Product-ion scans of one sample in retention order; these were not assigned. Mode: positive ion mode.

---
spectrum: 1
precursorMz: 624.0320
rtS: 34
mz: [475.994, 477.988, 540.006, 558.013, 622.030]
h: [43, 68, 141, 50, 1000]

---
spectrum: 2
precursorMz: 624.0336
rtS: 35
mz: [455.986, 477.989, 540.005, 558.015, 622.030]
h: [47, 48, 175, 58, 1000]

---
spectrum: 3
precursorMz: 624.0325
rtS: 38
mz: [413.977, 477.987, 540.005, 558.016, 622.029]
h: [41, 63, 147, 54, 1000]

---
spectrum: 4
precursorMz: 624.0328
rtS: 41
mz: [393.969, 475.992, 477.987, 540.005, 558.015, 622.029]
h: [46, 41, 73, 159, 56, 1000]

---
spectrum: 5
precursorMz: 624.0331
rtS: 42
mz: [393.969, 477.989, 540.005, 558.016, 622.029]
h: [40, 44, 119, 44, 1000]

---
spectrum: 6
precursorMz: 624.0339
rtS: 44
mz: [393.970, 475.993, 477.989, 540.004, 558.015, 622.029]
h: [41, 45, 49, 134, 57, 1000]

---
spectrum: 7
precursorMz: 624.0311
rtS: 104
mz: [393.968, 455.986, 475.990, 477.987, 540.005, 558.016, 622.029]
h: [46, 45, 42, 59, 161, 51, 1000]

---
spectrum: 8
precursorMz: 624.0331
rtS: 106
mz: [475.991, 477.988, 540.005, 558.016, 622.029]
h: [41, 64, 128, 51, 1000]

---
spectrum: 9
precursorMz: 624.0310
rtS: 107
mz: [477.987, 540.005, 558.017, 622.029]
h: [57, 131, 42, 1000]

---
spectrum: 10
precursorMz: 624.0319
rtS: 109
mz: [393.969, 477.988, 540.005, 558.015, 622.029]
h: [41, 62, 143, 55, 1000]

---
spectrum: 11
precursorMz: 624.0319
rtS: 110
mz: [393.969, 475.991, 477.986, 540.004, 558.016, 622.028]
h: [42, 40, 59, 140, 50, 1000]

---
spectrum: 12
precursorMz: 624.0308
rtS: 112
mz: [477.987, 540.006, 622.029]
h: [59, 133, 1000]

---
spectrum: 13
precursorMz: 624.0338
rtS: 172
mz: [477.988, 540.006, 558.015, 622.030]
h: [48, 135, 41, 1000]

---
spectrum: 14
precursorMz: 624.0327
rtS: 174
mz: [477.989, 540.005, 622.029]
h: [54, 153, 1000]

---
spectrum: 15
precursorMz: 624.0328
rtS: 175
mz: [477.988, 540.005, 558.014, 622.028]
h: [66, 120, 57, 1000]

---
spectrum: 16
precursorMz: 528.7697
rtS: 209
mz: [126.125, 145.051, 161.131, 416.349, 457.206, 457.709, 519.762, 520.260, 520.763, 528.771]
h: [42, 35, 32, 105, 156, 94, 114, 34, 69, 1000]

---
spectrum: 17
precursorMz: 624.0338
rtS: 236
mz: [477.987, 540.005, 558.013, 622.028]
h: [54, 148, 45, 1000]

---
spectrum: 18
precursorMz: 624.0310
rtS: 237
mz: [393.967, 475.992, 477.988, 540.006, 558.015, 622.029]
h: [40, 48, 53, 180, 57, 1000]

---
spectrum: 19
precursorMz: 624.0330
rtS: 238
mz: [455.986, 475.991, 477.989, 540.004, 558.015, 622.029]
h: [42, 44, 41, 144, 42, 1000]

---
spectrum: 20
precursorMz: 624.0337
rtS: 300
mz: [477.989, 540.004, 558.014, 622.029]
h: [77, 149, 54, 1000]

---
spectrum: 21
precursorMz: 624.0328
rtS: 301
mz: [393.972, 475.991, 477.991, 540.005, 558.013, 622.029]
h: [42, 43, 51, 146, 68, 1000]

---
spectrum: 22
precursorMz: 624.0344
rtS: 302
mz: [393.969, 455.983, 475.993, 477.990, 540.005, 558.016, 622.029]
h: [53, 47, 63, 68, 177, 55, 1000]

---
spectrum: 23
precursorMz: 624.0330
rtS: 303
mz: [393.968, 477.986, 540.005, 558.015, 622.029]
h: [43, 70, 109, 69, 1000]

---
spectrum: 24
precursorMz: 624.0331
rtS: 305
mz: [393.968, 477.987, 540.004, 558.018, 622.028]
h: [40, 54, 140, 51, 1000]

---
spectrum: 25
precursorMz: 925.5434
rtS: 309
mz: [437.192, 438.195, 439.198, 789.984, 922.008, 923.008]
h: [1000, 289, 62, 63, 215, 118]

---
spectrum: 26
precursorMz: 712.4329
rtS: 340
mz: [133.087, 144.077, 155.067, 177.112, 271.152, 569.312, 570.312, 613.337, 657.368, 712.430]
h: [162, 87, 92, 144, 86, 101, 90, 155, 98, 1000]

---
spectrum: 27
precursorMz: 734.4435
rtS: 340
mz: [133.088, 144.075, 177.112, 188.101, 217.155, 271.148, 569.315, 613.344, 701.391, 734.441]
h: [279, 80, 91, 79, 84, 101, 94, 83, 150, 1000]

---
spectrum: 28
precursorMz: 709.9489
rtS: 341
mz: [133.087, 166.090, 177.113, 217.160, 287.147, 375.197, 437.233, 613.336, 657.367, 701.392]
h: [1000, 681, 698, 569, 771, 458, 484, 562, 741, 596]

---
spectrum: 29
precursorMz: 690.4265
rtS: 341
mz: [133.086, 144.076, 166.090, 177.111, 199.097, 217.157, 271.148, 331.172, 481.257, 690.416]
h: [174, 137, 85, 215, 111, 77, 93, 85, 83, 1000]

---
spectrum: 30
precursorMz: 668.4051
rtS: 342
mz: [133.087, 144.075, 147.082, 177.113, 199.094, 243.115, 525.289, 569.311, 613.344, 668.403]
h: [86, 81, 74, 80, 92, 107, 80, 88, 94, 1000]

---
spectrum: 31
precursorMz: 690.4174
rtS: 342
mz: [133.086, 144.077, 155.067, 199.096, 287.144, 331.175, 481.258, 569.314, 657.363, 690.414]
h: [243, 123, 83, 83, 121, 85, 87, 96, 147, 1000]

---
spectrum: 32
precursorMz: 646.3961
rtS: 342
mz: [133.086, 144.077, 177.111, 199.094, 287.146, 437.235, 525.290, 569.312, 613.343, 646.389]
h: [102, 99, 81, 66, 61, 62, 100, 70, 62, 1000]

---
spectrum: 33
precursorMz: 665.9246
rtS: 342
mz: [133.086, 144.080, 166.090, 177.111, 188.106, 217.157, 287.145, 525.283, 569.314, 657.359]
h: [1000, 582, 662, 920, 613, 627, 676, 713, 768, 819]

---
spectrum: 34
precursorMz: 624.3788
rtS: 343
mz: [393.969, 415.973, 455.987, 475.993, 477.990, 540.005, 558.017, 622.029, 624.374]
h: [49, 45, 42, 46, 80, 164, 59, 1000, 361]

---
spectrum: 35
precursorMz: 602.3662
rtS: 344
mz: [133.087, 171.061, 173.097, 177.112, 199.093, 217.157, 437.230, 525.287, 569.312, 602.363]
h: [204, 87, 68, 92, 73, 84, 107, 107, 103, 1000]

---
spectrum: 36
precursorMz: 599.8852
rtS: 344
mz: [133.087, 144.077, 147.081, 155.068, 166.087, 177.115, 217.158, 243.117, 525.287, 569.315]
h: [1000, 465, 609, 360, 539, 325, 616, 341, 611, 664]

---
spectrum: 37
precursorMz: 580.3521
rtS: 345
mz: [111.043, 133.086, 155.069, 171.062, 177.110, 287.145, 347.166, 481.258, 525.284, 580.349]
h: [68, 118, 85, 95, 74, 140, 74, 78, 109, 1000]

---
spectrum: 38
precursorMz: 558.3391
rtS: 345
mz: [133.085, 147.081, 171.063, 177.112, 215.091, 243.121, 287.143, 393.211, 525.285, 558.334]
h: [74, 88, 79, 78, 62, 68, 83, 64, 147, 1000]

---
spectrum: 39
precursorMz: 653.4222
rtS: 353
mz: [447.272, 448.275, 461.285, 476.309, 653.422]
h: [90, 35, 33, 104, 1000]

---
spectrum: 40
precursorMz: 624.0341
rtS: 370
mz: [393.971, 455.986, 477.987, 540.003, 558.015, 622.028]
h: [51, 40, 76, 155, 48, 1000]

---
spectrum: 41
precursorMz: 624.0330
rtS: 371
mz: [393.968, 477.989, 540.005, 558.016, 622.029]
h: [43, 51, 145, 54, 1000]

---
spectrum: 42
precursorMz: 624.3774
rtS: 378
mz: [393.970, 475.991, 477.988, 540.006, 558.014, 622.028, 624.377]
h: [45, 44, 64, 156, 58, 1000, 72]

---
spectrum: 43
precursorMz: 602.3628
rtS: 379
mz: [133.086, 144.077, 147.083, 165.092, 177.112, 191.141, 602.361]
h: [82, 63, 42, 71, 94, 99, 1000]

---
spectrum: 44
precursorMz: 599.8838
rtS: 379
mz: [121.066, 133.085, 144.078, 166.091, 177.112, 191.140, 210.112, 232.124, 235.166, 597.386]
h: [568, 495, 1000, 575, 611, 797, 495, 525, 525, 535]

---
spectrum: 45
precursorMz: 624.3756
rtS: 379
mz: [393.969, 475.991, 477.987, 540.005, 558.014, 622.029, 624.374]
h: [60, 64, 75, 219, 70, 1000, 101]

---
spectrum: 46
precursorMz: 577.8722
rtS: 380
mz: [121.065, 133.086, 144.077, 149.095, 165.092, 177.113, 188.106, 221.135, 235.170, 569.312]
h: [580, 701, 1000, 589, 583, 852, 521, 624, 528, 497]

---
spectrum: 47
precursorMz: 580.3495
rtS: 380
mz: [121.063, 133.087, 144.079, 177.109, 188.102, 191.142, 209.114, 235.168, 577.843, 580.349]
h: [43, 74, 57, 42, 61, 58, 50, 46, 44, 1000]

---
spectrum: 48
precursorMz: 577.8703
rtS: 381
mz: [121.066, 133.086, 144.078, 147.081, 165.093, 166.087, 177.111, 192.145, 221.137, 235.169]
h: [514, 1000, 488, 347, 358, 545, 839, 385, 481, 596]

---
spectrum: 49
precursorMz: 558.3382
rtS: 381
mz: [121.066, 133.087, 165.091, 166.092, 191.142, 210.118, 235.167, 477.274, 521.308, 558.337]
h: [42, 52, 49, 62, 68, 39, 32, 47, 43, 1000]

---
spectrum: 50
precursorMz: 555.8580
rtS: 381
mz: [121.065, 133.086, 144.078, 147.081, 165.092, 166.089, 177.111, 191.143, 235.169, 521.306]
h: [738, 973, 1000, 678, 415, 658, 976, 366, 410, 306]

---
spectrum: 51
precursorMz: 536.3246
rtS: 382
mz: [121.065, 133.085, 144.078, 147.080, 165.091, 166.093, 177.112, 191.142, 521.311, 536.324]
h: [31, 70, 43, 22, 21, 44, 46, 55, 25, 1000]

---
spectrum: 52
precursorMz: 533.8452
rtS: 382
mz: [121.066, 133.087, 144.075, 147.080, 165.091, 166.091, 177.112, 221.140, 235.168, 521.304]
h: [770, 905, 612, 530, 521, 754, 1000, 341, 363, 345]

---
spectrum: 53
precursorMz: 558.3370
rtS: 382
mz: [121.066, 133.088, 144.077, 165.087, 177.112, 188.101, 191.148, 555.328, 555.830, 558.335]
h: [59, 60, 86, 61, 42, 43, 51, 43, 66, 1000]

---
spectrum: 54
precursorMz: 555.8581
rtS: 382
mz: [121.067, 133.087, 144.079, 147.082, 165.094, 166.090, 177.112, 188.102, 221.138, 235.165]
h: [598, 1000, 760, 402, 499, 667, 820, 423, 432, 443]

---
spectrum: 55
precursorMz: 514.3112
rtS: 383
mz: [121.065, 133.086, 144.079, 165.090, 166.090, 177.112, 188.101, 331.172, 511.802, 514.311]
h: [58, 53, 33, 42, 34, 31, 28, 27, 45, 1000]

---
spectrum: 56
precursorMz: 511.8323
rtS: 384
mz: [121.065, 133.087, 144.077, 165.089, 166.088, 177.113, 188.105, 191.141, 271.151, 477.279]
h: [1000, 641, 345, 365, 617, 831, 364, 779, 309, 297]

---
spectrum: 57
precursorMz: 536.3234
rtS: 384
mz: [133.085, 144.078, 147.081, 177.111, 188.102, 191.142, 221.134, 433.257, 533.815, 536.324]
h: [69, 46, 50, 51, 45, 49, 46, 49, 50, 1000]

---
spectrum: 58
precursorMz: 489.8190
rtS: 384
mz: [121.066, 133.086, 144.077, 147.082, 165.091, 166.090, 177.112, 188.104, 235.166, 477.278]
h: [975, 1000, 982, 401, 397, 468, 546, 350, 368, 366]

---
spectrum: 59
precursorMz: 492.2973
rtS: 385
mz: [93.072, 121.065, 144.077, 165.093, 166.089, 177.112, 188.100, 191.146, 490.297, 492.298]
h: [24, 50, 56, 27, 63, 51, 24, 31, 26, 1000]

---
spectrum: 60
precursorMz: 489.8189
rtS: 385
mz: [121.066, 133.088, 144.078, 165.091, 166.092, 177.111, 209.113, 221.138, 433.251, 481.263]
h: [1000, 388, 604, 431, 349, 634, 459, 349, 343, 371]

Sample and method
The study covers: Blanks, Standards, Soil
This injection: material: soil
Study: 3D Nightshades Soils, Blanks, Standards
